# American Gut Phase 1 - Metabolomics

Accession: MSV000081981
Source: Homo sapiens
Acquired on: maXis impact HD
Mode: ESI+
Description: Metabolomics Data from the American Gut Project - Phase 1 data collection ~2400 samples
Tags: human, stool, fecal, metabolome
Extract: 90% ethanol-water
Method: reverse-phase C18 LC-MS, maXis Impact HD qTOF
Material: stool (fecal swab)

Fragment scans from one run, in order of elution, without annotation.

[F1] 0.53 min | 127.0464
81.0253 97
84.0430 46
84.9587 44
99.0426 49
102.9662 69
110.0210 51
127.0484 999

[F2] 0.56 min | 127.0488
84.9578 153
127.0477 999

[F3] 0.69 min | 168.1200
84.9569 195
89.0584 277
107.0668 41
124.0489 45
125.0648 46
125.9810 37
133.0862 42
140.0273 31
149.0422 34
151.0939 999

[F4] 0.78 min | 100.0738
90.9465 69
100.0732 999

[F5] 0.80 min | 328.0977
95.0806 73
114.0979 59
122.0970 73
152.0681 999
153.0543 81
153.0714 62
155.0124 59
159.0273 62
177.0451 54
193.9821 73
197.0874 43
215.0921 89
221.9828 57
234.0857 92
255.0242 43
257.1154 89
257.7290 48
269.1459 67
282.8775 86
284.9675 62
297.3315 62
309.1087 67
310.1294 70

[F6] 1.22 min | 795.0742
171.0991 119
174.0507 66
176.9893 42
230.8447 49
242.0964 49
313.1201 44
323.8930 57
382.7387 46
394.9614 66
477.1347 49
506.9268 49
598.8021 40
611.0563 42
620.0942 35
643.0320 42
644.0129 999
644.9981 157
645.8491 46
646.0010 57
648.9146 57
657.0192 35
667.0154 42
680.0179 53
705.9861 35
709.9261 40
716.7355 42
718.8878 57
729.9069 42
789.8595 35

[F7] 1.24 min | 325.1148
128.0058 51
133.0857 120
140.0670 59
174.0501 999
226.0397 59
228.0327 53
238.1692 69
267.7920 80
285.2768 88
300.1108 43
321.9279 48
323.1241 237
323.2522 51

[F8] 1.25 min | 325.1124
111.0163 92
123.1119 78
140.9216 67
144.9923 90
174.0492 999
175.0554 162
229.0498 59
282.0314 70
283.2531 81
283.8945 126
305.9985 48
323.1256 64
323.1793 73

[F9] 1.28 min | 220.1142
81.0704 82
84.9587 56
90.0518 290
116.0316 98
116.9849 61
124.0328 49
129.0200 84
131.0868 59
142.9816 63
178.1186 68
202.1012 267
205.9533 77
209.0168 54
220.1163 999

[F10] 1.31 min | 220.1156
90.0536 289
116.0269 71
124.0735 40
128.9794 65
132.9785 65
137.1308 69
149.1444 78
159.0510 60
173.0923 62
177.0171 49
184.0932 107
185.0990 85
193.1024 47
193.9708 53
202.1064 278
215.9268 76
216.0044 80
220.1148 999

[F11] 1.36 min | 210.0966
87.0425 438
89.0557 184
103.0368 502
103.0749 227
107.0686 138
119.0647 58
133.0796 205
148.0497 77
152.0658 86
154.0915 74
163.0934 999
164.0968 218
175.0654 49
175.0858 107
181.9857 55
191.0865 74
195.1208 432

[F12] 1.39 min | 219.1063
90.0534 789
98.0201 130
121.0963 138
128.0285 232
134.0565 166
148.0948 217
165.0520 217
171.9541 203
174.0266 253
176.9384 326
178.9623 159
202.0998 116
217.1008 999
219.1047 514

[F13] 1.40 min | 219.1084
90.0520 416
103.0706 172
113.0124 152
130.0521 167
150.9063 147
156.0984 152
160.0835 96
182.0940 91
190.0158 198
202.1047 112
212.9518 132
217.1043 999
219.1115 883

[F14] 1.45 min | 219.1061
134.9528 133
145.0004 187
158.9239 193
184.0947 360
194.9478 127
195.1170 147
214.9258 240
217.1034 999
219.1086 620

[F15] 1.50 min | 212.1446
84.9575 93
87.0398 67
89.0562 107
90.0603 33
105.0410 51
125.9768 49
133.0827 192
152.0691 60
170.0789 37
174.0527 56
177.1094 120
178.1138 32
185.1005 35
195.0854 85
195.1194 999
196.1257 55
199.0669 74

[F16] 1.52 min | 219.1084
117.0352 139
160.9150 100
165.9814 145
177.0289 117
182.0377 117
193.0672 139
194.9449 106
207.0482 145
209.1040 201
217.0699 112
217.1014 999
219.1094 793

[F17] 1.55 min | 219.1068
84.9543 52
112.9621 49
152.0959 85
170.9380 82
177.0081 58
207.0041 85
217.1040 999
219.1080 399

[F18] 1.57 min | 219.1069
123.0031 217
132.9970 104
142.0855 170
158.9720 151
196.9176 104
202.0590 165
203.1046 108
216.9940 179
217.0382 160
217.1044 999
219.1090 810

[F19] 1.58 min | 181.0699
95.9700 58
97.9666 83
109.0301 55
109.0494 75
113.9563 72
121.0616 55
123.0813 105
138.0700 235
139.9616 88
141.9560 55
147.8895 47
148.8728 47
159.9730 179
163.0540 52
169.9678 86
181.0708 999

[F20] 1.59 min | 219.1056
95.9534 182
113.9573 166
115.9599 129
123.1156 136
137.0573 348
192.1338 242
196.9359 182
217.0983 999

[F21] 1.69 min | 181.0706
95.9772 75
121.0646 110
138.0638 119
157.0167 52
163.0551 52
163.0864 64
164.1117 80
181.0700 999

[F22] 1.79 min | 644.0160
175.1150 67
176.0734 67
218.9714 56
225.9997 40
271.9458 65
378.9668 51
425.1051 54
438.0909 58
440.3745 60
462.9182 45
464.1325 40
494.9420 51
546.4683 56
548.1088 51
560.9426 49
566.8685 42
604.0369 51
609.0031 36
640.9040 92
644.0134 999

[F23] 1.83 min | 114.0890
90.9441 54
108.9558 84
112.0276 149
114.0888 999

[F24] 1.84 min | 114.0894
90.9457 72
100.0271 74
100.9429 231
104.9881 59
114.0897 999

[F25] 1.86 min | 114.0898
75.0252 75
87.0897 39
90.9460 61
96.0688 55
100.9421 130
114.0908 999

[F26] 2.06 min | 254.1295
81.0675 34
87.0447 82
89.0579 421
99.0502 38
103.0374 383
119.0688 35
121.0813 91
131.0679 100
133.0839 578
151.0980 79
175.0887 41
177.1102 180
183.9091 39
195.1184 75
207.1207 331
208.1200 71
235.1147 70
239.1468 999

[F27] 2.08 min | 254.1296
87.0413 70
89.0583 360
103.0368 302
119.0701 66
121.0838 170
131.0672 63
133.0841 430
151.0922 41
163.0957 37
177.1112 36
195.1208 33
207.1197 158
235.1165 61
239.1475 999

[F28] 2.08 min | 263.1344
261.1294 999
263.1342 238

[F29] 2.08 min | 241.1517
84.0418 58
89.0576 999
90.0604 382
118.0922 49
124.0466 49
133.0845 582
134.0870 961
140.0353 62
146.9855 44
149.0673 49
150.0293 47
151.0385 47
151.0843 62
177.1145 155
178.1144 211
179.1131 111
183.0263 51
195.1275 53
196.1237 120
197.1161 64
204.8758 42
216.9125 60
222.1505 49
226.8810 40
229.9453 40
239.1523 78
241.1526 195

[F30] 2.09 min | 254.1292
87.0417 41
89.0582 452
103.0368 342
119.0678 33
121.0835 165
131.0682 91
133.0838 442
147.0638 72
151.0942 64
177.1083 82
207.1204 326
208.1216 31
235.1124 69
239.1473 999
254.1283 32

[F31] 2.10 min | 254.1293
87.0427 90
89.0580 332
103.0371 410
121.0837 135
131.0664 91
133.0839 538
147.0630 33
151.0937 66
163.0969 55
177.1096 116
207.1196 345
235.1136 91
239.1459 999

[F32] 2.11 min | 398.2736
142.1216 238
143.1047 55
143.1245 37
160.1313 999
161.1340 164
239.1443 36
305.1598 31
396.1442 32

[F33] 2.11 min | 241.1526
89.0577 940
90.0613 475
91.0620 70
107.0682 62
115.0469 46
133.0824 864
134.0877 999
151.0913 78
152.0930 113
152.9642 84
154.0555 51
155.0442 73
178.1159 213
179.1165 92
194.0118 65
194.1355 62
195.1252 62
196.1263 192
200.1079 103
205.0001 51
239.1467 86
241.1549 135

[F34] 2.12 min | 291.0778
85.0262 32
101.0185 54
251.0788 43
265.0785 31
272.0843 37
274.1487 46
289.0863 999
291.0775 344

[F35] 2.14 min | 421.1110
101.0130 104
118.9271 63
137.0566 104
151.0323 66
159.0769 98
168.9741 101
195.0577 63
199.1071 72
205.0519 69
222.1089 66
228.0533 79
236.0184 120
239.0800 85
245.0413 66
261.0303 50
273.8897 50
279.1323 82
292.9763 79
331.0073 72
377.0116 63
382.1056 79
383.1126 69
401.1589 79
416.9029 57
418.1693 66
419.0496 54
421.1082 999

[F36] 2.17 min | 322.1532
87.0432 39
105.0299 45
117.0678 37
125.0741 40
133.0887 72
136.0757 69
164.0680 212
182.0523 49
182.0786 221
183.1732 37
184.0625 39
187.1049 61
195.0834 42
206.9680 34
207.0829 49
210.0710 31
217.0770 46
217.8685 58
240.0457 39
275.1480 34
279.9843 52
280.1743 100
292.9930 51
299.9954 52
303.1391 999
304.1441 64
305.1332 34
305.1765 33
308.9815 42
320.1618 52
322.1517 266

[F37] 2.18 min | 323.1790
105.0450 31
116.0689 31
123.0767 32
124.0763 35
133.0822 40
136.0634 35
150.9535 34
164.0714 77
181.0939 62
182.0808 186
204.0914 31
211.1022 32
277.0890 40
280.1795 139
302.0496 30
303.1390 599
304.1491 87
321.0992 33
321.1494 999

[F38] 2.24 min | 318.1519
87.0404 120
89.0544 66
105.0317 80
117.9954 93
136.1121 82
137.0584 149
151.0843 69
163.0747 56
164.0639 72
175.0962 117
185.0777 53
187.0559 64
196.9097 82
201.1057 58
216.8470 104
217.1017 48
218.9957 72
228.0459 53
231.0741 74
236.0758 58
245.1391 82
248.9602 74
263.1375 130
264.1551 69
269.1110 69
292.1297 58
294.0527 48
300.1125 82
316.0605 66
316.1486 106
318.1520 999

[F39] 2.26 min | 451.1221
89.0590 37
150.0608 37
167.0856 56
190.1191 49
193.0444 62
200.0919 39
217.1346 36
220.0947 41
231.0260 54
237.1424 51
243.1219 41
247.0986 39
258.0290 43
259.0777 36
265.1003 47
266.9701 47
291.1376 32
308.1412 47
318.8362 39
322.1188 32
331.1690 120
332.1776 60
339.1876 58
351.1552 30
357.2252 30
359.1851 41
365.0314 34
369.1436 39
371.1790 67
372.1704 43
437.0417 34
449.1099 30
449.1447 36
451.1224 999

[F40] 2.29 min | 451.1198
129.0668 72
133.0974 84
148.9993 78
151.1064 55
167.0520 64
188.9668 72
205.9361 84
208.9883 64
213.0055 90
219.1197 81
232.1133 55
234.0689 92
234.1118 52
257.0771 64
265.0992 66
275.1024 104
293.1101 144
294.1082 52
294.9991 55
298.9908 46
310.0688 95
326.0731 66
331.1743 121
333.0321 61
335.0837 78
347.0760 69
347.1736 139
373.1982 52
393.0555 55
393.0960 61
408.1531 46
415.0742 87
429.2431 66
439.0049 75
449.1717 49
451.1155 999
